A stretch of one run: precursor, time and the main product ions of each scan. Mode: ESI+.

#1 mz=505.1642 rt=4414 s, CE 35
strong (>30%): 487.433 486.592
medium (5-30%): 253.228 445.370 433.406 442.165 405.467 415.457 496.748 489.289 401.323 277.218 469.421 181.103 403.059 247.945 320.334 462.356 274.104 305.099 313.251 485.192

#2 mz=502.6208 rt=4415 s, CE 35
strong (>30%): 484.241 484.989 336.260 493.968
medium (5-30%): 366.395 459.470 433.531 444.258 198.993 425.331 345.299 418.927 287.237 487.209 229.041 480.867 402.288 443.368 470.089 295.329 466.071 385.199

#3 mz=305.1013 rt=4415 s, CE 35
strong (>30%): 203.012
weak (<5%): 287.285

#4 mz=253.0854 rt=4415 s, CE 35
strong (>30%): 150.995 152.044 239.097
medium (5-30%): 153.026 130.105 237.151 240.015 226.126 227.166 180.167 198.245 123.131 103.079 142.127 236.131 168.098 129.092 170.079 181.099
weak (<5%): 238.165 185.141 181.939

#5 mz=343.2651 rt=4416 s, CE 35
strong (>30%): 325.287
weak (<5%): 314.368 307.221

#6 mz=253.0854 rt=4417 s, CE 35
strong (>30%): 151.929 151.009 152.972
medium (5-30%): 239.147 130.115 237.137 226.180 240.064 128.984 227.117 168.086 213.198 198.957 179.137 210.950
weak (<5%): 196.181 180.144 218.181 211.902 186.044 168.969 176.057

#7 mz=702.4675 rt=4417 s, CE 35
strong (>30%): 684.491 666.438 683.715 546.940 658.296 613.678 389.353 561.491 624.218 540.780
medium (5-30%): 539.763 577.606 667.588 670.729 318.262 450.155 673.488 619.204 678.481 393.447 690.742 478.416

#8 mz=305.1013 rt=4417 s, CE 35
strong (>30%): 202.983
weak (<5%): 287.206

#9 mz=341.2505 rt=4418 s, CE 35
strong (>30%): 323.234
weak (<5%): 247.255 135.077 121.119 305.245 161.071 299.186 217.032

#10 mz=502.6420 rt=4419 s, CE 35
strong (>30%): 484.268 485.331
medium (5-30%): 428.880 287.262 407.344 443.405 311.309 456.230 494.216 418.227 493.304 440.821 412.432 410.271 460.817 413.208 467.207 455.209 336.198 487.303 415.429 263.171

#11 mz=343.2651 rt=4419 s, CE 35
strong (>30%): 325.186
weak (<5%): 307.383

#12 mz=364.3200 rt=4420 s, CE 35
strong (>30%): 305.274
weak (<5%): 135.102 149.060 163.073 121.082

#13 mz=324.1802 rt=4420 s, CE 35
strong (>30%): 268.162
medium (5-30%): 99.987 306.286
weak (<5%): 212.050

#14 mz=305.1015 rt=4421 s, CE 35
strong (>30%): 203.038
weak (<5%): 287.172

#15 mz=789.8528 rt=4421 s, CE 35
strong (>30%): 771.390 772.504 748.749 507.248 753.528 628.014 585.349 736.496
medium (5-30%): 422.708 375.271 417.238 373.290 611.525 577.349 605.531 745.669 447.119 757.671 761.729 710.857 277.276 618.217

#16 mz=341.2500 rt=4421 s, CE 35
strong (>30%): 323.249
weak (<5%): 247.303 135.031 121.095 149.022 305.268

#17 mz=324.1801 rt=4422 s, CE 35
strong (>30%): 268.166
medium (5-30%): 99.981 306.240
weak (<5%): 211.980 154.028

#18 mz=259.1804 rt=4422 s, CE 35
strong (>30%): 144.035 161.015 242.180

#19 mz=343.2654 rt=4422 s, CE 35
strong (>30%): 325.312
weak (<5%): 307.294

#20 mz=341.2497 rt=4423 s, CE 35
strong (>30%): 323.295
weak (<5%): 247.311 135.043 121.071 305.263 109.025 231.245

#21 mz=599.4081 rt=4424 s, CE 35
strong (>30%): 507.385 581.489
medium (5-30%): 221.075 563.466 281.229 364.329 377.380 209.063
weak (<5%): 441.474 299.330 489.433 207.248 233.119 391.397 285.245 373.335 237.092 365.293 493.356 203.188 359.317 235.184

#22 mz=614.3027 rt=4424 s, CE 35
strong (>30%): 595.466 581.388 596.336 567.350
medium (5-30%): 525.253 514.682 598.832 440.016 571.998 582.388 570.652 584.344 519.534 465.411 539.427 577.637 455.254 443.172 483.588 368.272 485.707 605.279

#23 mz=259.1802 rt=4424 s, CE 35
strong (>30%): 143.997 161.072 242.142

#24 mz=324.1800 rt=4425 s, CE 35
strong (>30%): 268.151
medium (5-30%): 100.042 306.219
weak (<5%): 212.029

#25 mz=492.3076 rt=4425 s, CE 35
strong (>30%): 474.527 184.112
medium (5-30%): 473.802

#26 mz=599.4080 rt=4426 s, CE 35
strong (>30%): 507.415 581.466
medium (5-30%): 221.070 281.208 563.484 441.394 391.430 207.186 493.433
weak (<5%): 373.280 299.361 209.169 489.476 377.302 233.079 415.309 359.380 365.422 237.024 273.239 247.209 423.466

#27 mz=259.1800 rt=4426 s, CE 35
strong (>30%): 144.026 161.093 242.176

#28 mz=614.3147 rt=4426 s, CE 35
strong (>30%): 596.381 595.318 577.995 581.451 411.419
medium (5-30%): 568.248 586.718 501.517 606.265 328.267 553.403 583.361 513.821 387.242 489.449 438.150 319.197 600.750 535.829 429.365 428.386 410.081

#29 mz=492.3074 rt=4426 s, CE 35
strong (>30%): 474.360
medium (5-30%): 184.032
weak (<5%): 450.894 483.089

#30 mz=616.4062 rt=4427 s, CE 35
strong (>30%): 523.378 597.497 598.455 524.428
medium (5-30%): 221.188 579.349 389.238 509.401 505.323 557.510 363.328 287.189 411.358 541.404 207.187 429.333
weak (<5%): 390.432 417.288 506.495 580.585 377.436 235.153

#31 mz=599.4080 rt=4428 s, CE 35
strong (>30%): 507.388 581.498
medium (5-30%): 221.112 281.275 563.503 441.325 493.527 373.369 377.435
weak (<5%): 299.200 207.177 489.446 209.142 415.427 237.187 391.328 233.144 364.283 197.186 273.098 525.446 203.068

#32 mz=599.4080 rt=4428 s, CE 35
strong (>30%): 507.430 581.487 508.467
medium (5-30%): 582.542 221.043 441.329 563.468 377.279 281.211 365.236 391.372
weak (<5%): 209.199 489.444 207.201 233.205 359.390 415.276 401.443 493.351 299.224 564.560 364.298

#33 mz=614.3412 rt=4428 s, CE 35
strong (>30%): 595.572 596.393 582.412
medium (5-30%): 553.429 493.016 597.388 605.137 550.179 568.399 581.198 551.160 427.232 583.268 445.041 403.773 305.083 320.382 586.185 398.266 293.121 540.289 350.308

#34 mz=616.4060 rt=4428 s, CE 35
strong (>30%): 523.434 597.457
medium (5-30%): 598.477 524.502 221.153 389.442 579.550 505.528 509.546 557.328 287.316 541.442
weak (<5%): 429.433 207.220 411.418 580.685 407.350 558.483 363.398 353.316 275.220 417.223

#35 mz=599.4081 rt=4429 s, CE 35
strong (>30%): 507.391 581.484 508.510
medium (5-30%): 582.515 221.143 209.099 563.460 281.283 441.496 391.342 415.356 364.299 377.438 564.538
weak (<5%): 373.357 489.460 299.242 233.233 237.191 207.198 525.544 493.305

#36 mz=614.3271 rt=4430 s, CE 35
strong (>30%): 595.375 596.521 389.785 418.875 553.166 569.229 582.655 392.344 568.033 571.523
medium (5-30%): 432.016 449.358 574.781 597.435 452.275 521.310 448.154 325.186 357.040 410.271 563.535 508.057

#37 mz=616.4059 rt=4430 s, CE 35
strong (>30%): 523.402 597.486 524.399
medium (5-30%): 598.518 221.134 579.494 509.386 557.487 505.471 389.375 363.270 287.332 429.426 457.325
weak (<5%): 233.197 541.484 207.212 209.237 285.219 411.361 373.374 211.189

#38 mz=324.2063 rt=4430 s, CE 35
strong (>30%): 268.159
medium (5-30%): 306.170 100.049
weak (<5%): 212.150

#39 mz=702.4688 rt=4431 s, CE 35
strong (>30%): 693.544 683.790 684.493 682.591 631.768 484.472 612.951 508.729
medium (5-30%): 675.203 612.292 674.163 422.314 356.241 685.896 685.228 666.744 491.513 656.349 496.360 660.835 435.473 543.498

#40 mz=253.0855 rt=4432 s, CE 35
strong (>30%): 151.043
medium (5-30%): 152.065 238.082 235.010 129.030 197.050 225.140
weak (<5%): 179.140 239.197 154.187 211.154 169.096 185.156 122.978

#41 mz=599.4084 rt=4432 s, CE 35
strong (>30%): 507.389 581.500 508.485
medium (5-30%): 582.473 221.075 563.562 377.386 209.131 441.304 391.366 281.286 364.347 373.284 365.237
weak (<5%): 489.494 207.180 493.326 299.299 564.448 378.339 203.206 233.111

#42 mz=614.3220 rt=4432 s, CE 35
strong (>30%): 595.654 596.552 488.595 577.435 583.020
medium (5-30%): 544.987 567.775 581.563 468.342 292.129 247.225 337.050 539.865 498.590 586.384 569.428 439.039 503.971 593.106 343.228 529.560 222.992

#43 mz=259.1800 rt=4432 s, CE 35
strong (>30%): 144.030 160.971 242.155
medium (5-30%): 145.037 162.102 243.224

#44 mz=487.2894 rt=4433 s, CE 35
strong (>30%): 469.432
medium (5-30%): 468.749 440.950 325.145 446.177 478.351 389.281 445.535 451.273 301.070 442.451 365.698 402.715 433.189 427.144 395.367 232.966 363.296 165.024 323.306 384.717 371.398

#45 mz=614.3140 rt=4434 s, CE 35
strong (>30%): 595.350 596.412
medium (5-30%): 573.173 345.417 555.591 581.377 298.944 578.420 597.470 577.519 568.144 582.345 205.107 501.248 193.984 269.261 473.366 554.625 510.002 559.757 367.194 583.989

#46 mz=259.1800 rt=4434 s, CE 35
strong (>30%): 144.040 161.014 242.158
medium (5-30%): 145.047 162.086 243.147

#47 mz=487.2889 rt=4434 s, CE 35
strong (>30%): 469.328 441.326 445.673 294.951
medium (5-30%): 470.372 395.262 468.481 446.325 477.855 303.306 422.185 367.387 418.390 358.261 221.033 300.363 305.196 385.247 385.973 471.928 261.989 423.215

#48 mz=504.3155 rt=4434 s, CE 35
strong (>30%): 486.510 325.349
medium (5-30%): 468.529 458.130 487.230 461.260 459.479 189.161 322.014 423.275 376.851 236.034 450.680 348.808 178.999 495.186 463.077 335.032 373.726 307.182 341.153 475.092

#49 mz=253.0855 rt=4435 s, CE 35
strong (>30%): 150.972
medium (5-30%): 238.090 129.063 235.011 152.027 225.075
weak (<5%): 185.214 105.033 179.055 239.262 197.180 210.144 168.969 167.039 207.074 190.149 226.173

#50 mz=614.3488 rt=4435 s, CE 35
strong (>30%): 595.408 596.330
medium (5-30%): 597.283 582.411 570.214 385.171 499.546 359.015 491.357 581.317 578.769 486.192 465.443 423.374 393.389 481.299 568.238 478.756 351.375 493.379 500.229 561.379

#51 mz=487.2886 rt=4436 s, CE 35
strong (>30%): 469.231
medium (5-30%): 441.181 478.019 451.235 325.320 459.479 409.169 431.265 458.669 321.220 377.316 448.014 295.025 395.211 445.934 313.242 428.922 401.351 413.337 456.372 323.030
weak (<5%): 470.148

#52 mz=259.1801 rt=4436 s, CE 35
strong (>30%): 144.038 160.985 242.141
medium (5-30%): 145.039 161.970 243.155

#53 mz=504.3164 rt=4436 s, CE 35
strong (>30%): 486.488 325.328 487.408
medium (5-30%): 469.136 233.127 438.094 324.704 463.208 460.178 458.157 420.356 377.174 461.802 494.593 249.302 442.667 413.508 482.185 480.321 345.055 222.985 306.347

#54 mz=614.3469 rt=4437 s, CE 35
strong (>30%): 595.394 596.377 581.298
medium (5-30%): 313.277 555.364 604.711 223.151 599.273 369.259 328.160 587.107 480.511 409.435 559.519 586.409 606.253 478.211 506.505 497.767 467.536 585.461 318.179

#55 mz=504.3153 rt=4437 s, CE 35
strong (>30%): 486.317 325.218 487.133
medium (5-30%): 233.247 215.237 469.390 418.872 377.413 410.817 485.505 447.484 416.485 461.513 460.243 369.017 395.114 421.361 474.504 219.224 257.176 495.941 382.282

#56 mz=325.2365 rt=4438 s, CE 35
strong (>30%): 233.116 269.157 307.303 268.149 215.230
medium (5-30%): 247.312 251.278 135.064 235.191
weak (<5%): 205.240 149.115 121.079 213.219 289.205 123.107 217.143 159.008 151.159 137.112 147.195 173.114 133.043

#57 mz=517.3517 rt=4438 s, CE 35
strong (>30%): 259.193 499.189
medium (5-30%): 481.299 471.050 301.260 487.290 508.091 291.316 500.297 461.933 403.253 473.400 385.386 285.216 426.259 438.924 488.515
weak (<5%): 489.526 327.387 494.235 435.421 459.475

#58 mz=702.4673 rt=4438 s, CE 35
strong (>30%): 617.849 666.614 684.003 459.373 604.366 535.823 568.349 684.679 670.073 653.801 637.342 475.525 553.460 513.532 652.200
medium (5-30%): 511.582 656.452 643.195 611.849 586.300 633.347 500.506

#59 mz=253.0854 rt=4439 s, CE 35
strong (>30%): 253.088
medium (5-30%): 150.965
weak (<5%): 238.128 151.988 129.042 225.171 239.215 197.112 185.159 167.094

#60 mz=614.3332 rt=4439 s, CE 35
strong (>30%): 595.584 596.433 578.403
medium (5-30%): 255.246 569.335 577.533 553.192 339.138 570.689 554.867 554.037 346.054 605.521 370.142 540.457 309.190 581.259 539.589 507.427 551.509 586.600 541.247

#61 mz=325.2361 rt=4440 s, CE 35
strong (>30%): 233.139 269.178 268.180 307.259 215.170
medium (5-30%): 135.097 251.155 235.181
weak (<5%): 149.068 173.135 289.269 121.051 205.033 123.153 137.030 159.138 95.059 145.140 297.298 217.241 211.221 186.998

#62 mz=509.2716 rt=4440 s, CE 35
strong (>30%): 491.385 347.304 490.555 453.450
medium (5-30%): 389.479 449.455 451.318 259.084 335.086 421.393 358.317 383.449 417.304 437.419 326.343 355.183 410.073 416.445 426.215 395.054 401.383 480.399

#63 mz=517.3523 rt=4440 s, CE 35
strong (>30%): 259.229 499.348
medium (5-30%): 485.093 481.311 291.307 161.119 323.249 335.225 500.342 425.775 351.374 431.264 508.288 473.908 470.991 427.299 301.110 325.254 453.252 255.208 469.460 355.347

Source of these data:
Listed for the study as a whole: Petroselinum crispum, blank sample
Acquired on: LTQ-FT (Thermo Fisher Scientific)
Run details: cultivar: Paramount; tissue: shoot; treatment: cultivation shelf grown; organism: Petroselinum crispum
Project: LC-MS analysis of parsley
